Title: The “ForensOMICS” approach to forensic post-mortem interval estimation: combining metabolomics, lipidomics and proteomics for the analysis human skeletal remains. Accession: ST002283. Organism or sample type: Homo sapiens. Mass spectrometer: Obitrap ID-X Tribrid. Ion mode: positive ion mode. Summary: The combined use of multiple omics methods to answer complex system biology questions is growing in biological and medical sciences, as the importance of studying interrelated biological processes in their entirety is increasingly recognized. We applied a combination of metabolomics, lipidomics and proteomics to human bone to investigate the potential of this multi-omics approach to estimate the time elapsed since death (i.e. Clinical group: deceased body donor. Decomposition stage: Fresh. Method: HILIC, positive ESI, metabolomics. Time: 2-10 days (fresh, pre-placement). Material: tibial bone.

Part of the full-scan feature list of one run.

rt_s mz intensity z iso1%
563 214.1292 3.8e5 1 8
564 265.1263 2.3e5 1 11
564 243.1444 1.5e5 1 12
564 529.2965 9.5e4 1 28
564 129.1018 7.8e4 - -
565 442.1922 3.5e5 1 22
565 118.0858 2.8e5 - -
565 329.1809 1.6e5 1 20
565 464.1749 1.2e5 1 17
565 414.2338 7.9e4 - -
565 426.2340 7.9e4 - -
565 238.1155 6.6e4 - -
565 335.2179 1.3e5 - -
565 498.2761 8.7e4 1 45
565 472.2754 7.2e4 - -
566 301.2337 2.6e5 - -
566 174.1231 1.7e5 - -
566 194.0894 1.2e5 - -
566 244.2124 6.7e4 - -
566 575.2895 6.5e4 - -
566 548.7257 6.3e4 - -
566 172.1074 6.0e4 - -
566 724.3968 5.8e4 - -
568 305.9597 2.5e5 - -
568 286.1864 2.5e5 1 10
568 539.2443 2.2e5 1 33
568 267.1419 1.8e5 1 9
568 400.2183 1.7e5 - -
568 148.0033 1.2e5 - -
568 245.1600 1.2e5 - -
568 350.1791 1.1e5 - -
568 242.1491 1.0e5 - -
568 366.1744 9.9e4 - -
568 667.9784 9.7e4 - -
568 237.9725 9.4e4 - -
568 813.5705 9.1e4 - -
568 349.1824 8.9e4 - -
568 463.2271 8.5e4 - -
568 316.9813 8.1e4 - -
568 755.5286 7.5e4 - -
568 496.2755 7.2e4 - -
568 835.5832 7.1e4 - -
568 520.2111 7.1e4 - -
568 577.2683 6.8e4 - -
568 777.5414 6.6e4 2 116
568 237.0862 6.6e4 - -
568 196.1050 6.2e4 - -
568 561.2261 6.1e4 - -
568 441.9345 8.4e4 - -
568 373.9476 7.5e4 - -
568 509.9214 7.0e4 - -
569 427.2402 1.3e5 - -
569 542.2914 1.2e5 - -
569 522.2633 1.2e5 - -
570 126.0545 2.5e5 - -
570 471.2550 1.2e5 - -
570 405.1851 5.9e4 - -
571 356.2033 3.4e5 1 13
571 335.1679 2.5e5 - -
571 272.1595 2.3e5 - -
571 246.1440 1.3e5 - -
571 505.2006 1.3e5 1 20
571 313.1860 1.0e5 - -
571 483.2186 9.9e4 1 19
571 371.2397 9.3e4 - -
571 394.2079 7.3e4 - -
571 294.1422 6.4e4 - -
571 478.2372 6.3e4 - -
571 621.3908 5.9e4 - -
572 314.1812 1.2e5 - -
572 175.1071 8.7e4 - -
572 173.4596 7.1e4 - -
572 130.1585 3.1e5 - -
572 430.9129 1.6e5 - -
572 212.1023 1.6e5 - -
572 158.9635 1.5e5 - -
572 362.9256 1.3e5 - -
572 498.9002 1.0e5 - -
572 489.2422 9.3e4 - -
572 518.2680 7.8e4 - -
572 380.1902 7.2e4 - -
572 216.9220 6.7e4 - -
572 294.9379 6.4e4 - -
572 479.1847 6.2e4 - -
572 566.8869 6.0e4 - -
573 288.9210 1.5e5 - -
573 309.1524 7.4e4 - -
573 371.1557 6.8e4 - -
573 236.1485 1.5e5 - -
575 126.0545 2.3e5 - -
575 504.2530 6.8e4 - -
576 295.1368 5.8e4 - -
576 468.2078 7.3e4 - -
577 579.2847 7.0e4 - -
577 126.0545 2.4e5 - -
577 243.1443 9.6e4 - -
577 186.1343 5.9e4 - -
578 168.0738 7.8e4 - -
579 490.2373 1.2e5 1 26
579 284.0907 1.0e5 - -
579 302.1700 8.6e4 - -
579 401.2247 7.1e4 - -
579 148.0421 1.2e5 - -
579 412.2183 9.8e4 1 20
580 419.2007 1.5e5 1 19
580 421.2164 1.1e5 1 22
580 673.2896 8.6e4 1 36
580 397.2187 7.5e4 - -
580 118.0858 2.6e5 - -
580 651.3079 1.1e5 1 32
580 399.2347 1.0e5 - -
581 220.9338 6.0e4 - -
582 330.1874 2.6e5 1 10
582 399.2229 9.9e4 - -
582 377.1792 9.6e4 - -
582 355.1969 9.1e4 - -
582 182.0894 8.7e4 - -
583 378.1745 2.5e5 1 19
583 356.1921 1.9e5 1 16
583 350.1793 1.3e5 - -
583 328.1968 1.1e5 - -
583 478.2376 6.9e4 - -
584 104.0701 1.7e5 - -
584 173.4619 1.3e5 - -
585 366.1745 2.4e5 - -
585 233.0865 1.3e5 - -
585 310.9665 1.1e5 - -
585 351.1635 9.3e4 - -
585 580.2712 8.9e4 1 34
585 310.1476 8.5e4 - -
585 220.9974 7.2e4 - -
585 632.3119 6.9e4 - -
585 372.2716 6.3e4 - -
585 239.1107 1.9e5 - -
585 396.2235 1.5e5 1 18
585 602.2531 1.3e5 1 34
585 336.1633 1.0e5 - -
585 682.4957 7.4e4 - -
586 118.0858 2.8e5 - -
586 645.9660 7.9e4 - -
586 652.3515 6.9e4 1 67
586 129.1018 6.7e4 - -
587 407.2009 2.5e5 1 13
587 315.1654 2.0e5 1 17
587 418.2056 1.9e5 - -
587 561.2732 1.3e5 - -
587 534.2635 1.2e5 1 24
587 770.5480 7.4e4 - -
587 455.3082 6.0e4 - -
588 285.1273 3.7e5 - -
588 133.0733 3.1e5 - -
588 307.1092 2.6e5 - -
588 263.1454 2.4e5 - -
588 329.0911 2.0e5 - -
588 438.1788 1.5e5 - -
588 298.9802 1.4e5 - -
588 416.1969 1.3e5 - -
588 581.3139 1.2e5 1 27
588 460.1610 9.4e4 - -
588 482.1422 6.7e4 - -
588 132.5049 6.6e4 - -
588 133.0838 6.2e4 - -
588 131.6497 5.9e4 - -
588 114.0658 1.7e5 - -
588 258.9878 7.6e4 - -
589 285.1548 3.1e5 1 13
589 490.2375 2.2e5 1 23
589 188.1023 1.6e5 - -
589 336.1243 7.6e4 - -
589 898.4005 7.2e4 - -
589 266.1103 6.8e4 - -
589 468.2558 6.3e4 - -
590 161.0915 3.6e5 - -
590 322.1476 3.3e5 1 10
590 295.1367 1.2e5 - -
590 300.1657 1.2e5 - -
590 312.0145 8.3e4 - -
590 363.1631 7.9e4 - -
590 529.2368 6.5e4 - -
590 555.2979 6.2e4 - -
590 126.0545 2.9e5 - -
590 132.0800 2.6e5 - -
590 210.0843 1.6e5 - -
590 205.0553 1.1e5 - -
591 501.2657 6.8e4 - -
592 145.0966 1.9e5 1 7
592 392.1901 7.4e4 - -
592 520.2477 6.3e4 - -
593 130.1586 3.0e5 - -
593 118.0858 2.4e5 - -
593 489.2421 1.7e5 - -
593 393.1855 1.1e5 - -
593 220.0686 8.6e4 - -
593 467.2602 7.6e4 - -
593 158.9635 7.3e4 - -
593 371.2035 6.7e4 - -
594 535.2584 1.1e5 1 27
594 239.1107 1.1e5 - -
594 336.1633 1.0e5 - -
594 463.2269 8.8e4 - -
594 407.2008 7.4e4 - -
594 242.0505 7.3e4 - -
594 126.0545 2.9e5 - -
594 281.1211 1.2e5 - -
594 603.2844 5.8e4 - -
595 130.1585 2.4e5 - -
595 203.1132 9.6e4 - -
595 281.9036 7.0e4 - -
596 469.2395 1.1e5 1 26
596 174.4589 9.4e4 - -
596 299.1705 8.4e4 - -
596 259.1392 6.4e4 - -
596 118.0857 2.4e5 - -
596 288.9210 1.5e5 - -
596 449.2113 1.0e5 - -
596 302.1814 8.4e4 - -
596 456.2447 7.8e4 - -
597 226.9507 2.0e5 - -
598 566.2916 1.0e5 1 29
598 168.0738 3.0e5 - -
598 398.2028 2.0e5 1 22
598 324.1632 1.8e5 1 12
598 532.2484 1.4e5 1 24
598 307.1368 1.4e5 - -
598 359.1918 1.4e5 - -
598 608.3836 1.1e5 - -
598 591.2852 9.6e4 - -
598 549.2748 9.5e4 - -
598 321.1524 9.1e4 - -
598 575.2896 8.4e4 - -
598 590.2894 7.8e4 - -
598 631.3157 7.8e4 - -
598 638.4699 7.6e4 - -
598 413.2250 5.9e4 - -
599 287.2181 1.8e5 1 12
599 437.2112 1.6e5 1 16
599 464.2221 1.2e5 - -
599 253.1263 2.8e5 - -
599 393.1855 1.6e5 1 18
599 231.1444 1.0e5 - -
599 254.1103 9.3e4 - -
599 340.1584 8.0e4 - -
599 244.1396 7.5e4 - -
599 324.9458 6.0e4 - -
600 475.2266 2.4e5 1 21
600 476.3055 1.9e5 - -
600 378.1745 1.7e5 - -
600 315.1765 1.5e5 - -
600 453.2450 1.2e5 1 23
600 356.1922 1.2e5 - -
600 189.1227 1.1e5 - -
600 430.2288 7.3e4 - -
600 395.2009 7.1e4 - -
600 404.1898 1.4e5 1 18
600 484.2028 1.0e5 1 27
600 564.2737 9.3e4 1 32
600 357.1761 9.3e4 1 29
600 408.1848 6.6e4 - -
600 547.2590 5.8e4 - -
601 372.1874 2.5e5 1 20
601 520.2475 7.9e4 - -
601 173.0291 7.6e4 - -
601 394.1691 7.0e4 - -
601 577.2698 5.9e4 - -
602 130.1585 2.8e5 - -
602 531.2524 1.9e5 - -
602 382.2081 1.6e5 1 16
602 343.2082 1.6e5 - -
602 392.1901 1.4e5 - -
602 509.2707 1.0e5 1 35
602 535.3989 9.6e4 - -
602 581.2550 9.2e4 - -
602 352.1584 8.8e4 - -
602 644.3115 6.7e4 - -
602 506.2326 6.3e4 - -
602 301.2338 6.0e4 - -
603 435.1955 2.1e5 1 16
603 269.1212 1.1e5 - -
603 478.2375 9.5e4 - -
603 413.2138 8.4e4 - -
603 443.2243 6.6e4 - -
603 505.2374 6.5e4 - -
603 289.1609 6.2e4 - -
603 126.0545 3.5e5 - -
603 173.4597 1.4e5 - -
603 689.3326 6.4e4 - -
604 301.1497 2.8e5 1 10
604 200.1751 9.9e4 - -
604 456.2562 6.0e4 - -
606 295.1367 1.0e5 - -
606 148.0421 6.0e4 - -
606 176.0288 1.4e5 - -
606 579.2841 6.7e4 - -
606 494.2320 6.6e4 - -
608 255.2171 3.7e5 1 13
608 402.1977 6.4e4 - -
608 830.4052 6.2e4 - -
608 499.2500 6.1e4 - -
608 130.1585 3.0e5 - -
608 118.0858 2.6e5 - -
608 274.0912 2.0e5 - -
608 125.9858 1.6e5 - -
608 296.1320 1.3e5 - -
608 314.0836 9.5e4 - -
608 230.1968 8.8e4 - -
608 773.3848 7.9e4 1 38
608 561.2751 6.3e4 - -
608 307.1366 6.2e4 - -
608 336.0655 6.0e4 - -
609 260.1344 6.3e4 - -
610 244.1284 1.7e5 1 11
610 392.1902 8.3e4 - -
610 266.1103 6.2e4 - -
611 469.2508 6.3e4 - -
611 414.1978 7.9e4 - -
612 189.1340 3.3e5 1 8
612 352.1584 1.4e5 - -
612 475.2264 1.0e5 - -
612 485.2493 7.0e4 - -
613 116.0701 1.0e5 - -
613 170.1646 6.4e4 - -
614 132.0650 3.3e5 - -
614 130.1585 3.3e5 - -
614 118.0858 2.8e5 - -
614 603.2841 7.1e4 - -
614 510.2658 6.0e4 - -
614 341.1246 1.2e5 - -
614 393.1853 1.1e5 - -
614 414.2450 7.9e4 - -
614 592.2798 6.5e4 - -
614 217.0551 6.5e4 - -
615 556.2854 1.8e5 1 17
615 443.2350 1.3e5 - -
615 652.4093 1.2e5 1 28
615 791.5571 1.1e5 - -
615 733.5160 9.5e4 - -
615 689.9905 9.4e4 - -
615 696.4355 8.1e4 - -
615 546.2629 7.1e4 1 47
615 835.5829 6.8e4 - -
615 594.4437 6.6e4 - -
615 597.2976 6.5e4 - -
615 534.2631 5.9e4 - -
615 567.0248 5.8e4 - -
615 389.2569 5.8e4 - -
615 173.4619 1.4e5 - -
615 281.9035 6.0e4 - -
617 126.0544 4.1e5 - -
618 130.1585 2.9e5 - -
618 125.9857 2.2e5 - -
618 343.2080 1.2e5 - -
618 228.1811 3.2e5 1 13
618 463.2268 2.1e5 1 23
618 357.1760 9.2e4 - -
618 576.3283 6.1e4 - -
618 300.0032 6.0e4 - -
619 145.0965 1.6e5 - -
619 441.2447 1.3e5 1 38
619 191.0396 6.7e4 - -
619 147.0759 6.7e4 - -
619 241.2014 8.9e4 - -
619 760.3699 6.1e4 1 58
620 281.1210 2.4e5 1 16
620 383.1920 2.3e5 - -
620 286.1388 2.3e5 - -
620 164.0288 2.2e5 - -
620 300.1656 8.1e4 - -
620 694.3613 7.6e4 1 55
620 412.2659 7.1e4 - -
620 617.2998 5.9e4 - -
620 381.1852 5.8e4 - -
621 120.0650 1.1e5 - -
622 130.1585 3.1e5 - -
622 118.0857 2.5e5 - -
622 506.2321 2.0e5 1 29
622 449.2108 1.2e5 - -
622 579.4246 9.9e4 - -
622 173.4615 7.1e4 - -
622 704.3321 6.6e4 - -
622 500.3294 6.1e4 - -
622 315.2016 5.9e4 - -
622 521.2433 6.0e4 - -
623 423.1956 1.0e5 - -
623 366.1744 6.1e4 - -
623 546.2632 1.6e5 1 35
623 239.1106 6.2e4 - -
624 532.2476 1.7e5 1 32
624 535.2585 1.1e5 - -
624 326.1424 7.4e4 - -
625 393.1853 1.4e5 1 18
625 382.2557 1.1e5 - -
625 352.1584 8.0e4 - -
625 576.2737 6.9e4 - -
625 317.1921 6.4e4 - -
625 307.1367 3.3e5 1 13
625 285.1548 1.3e5 - -
625 415.2293 8.7e4 - -
625 441.2937 6.5e4 - -
625 372.1987 6.1e4 - -
626 476.2217 6.3e4 - -
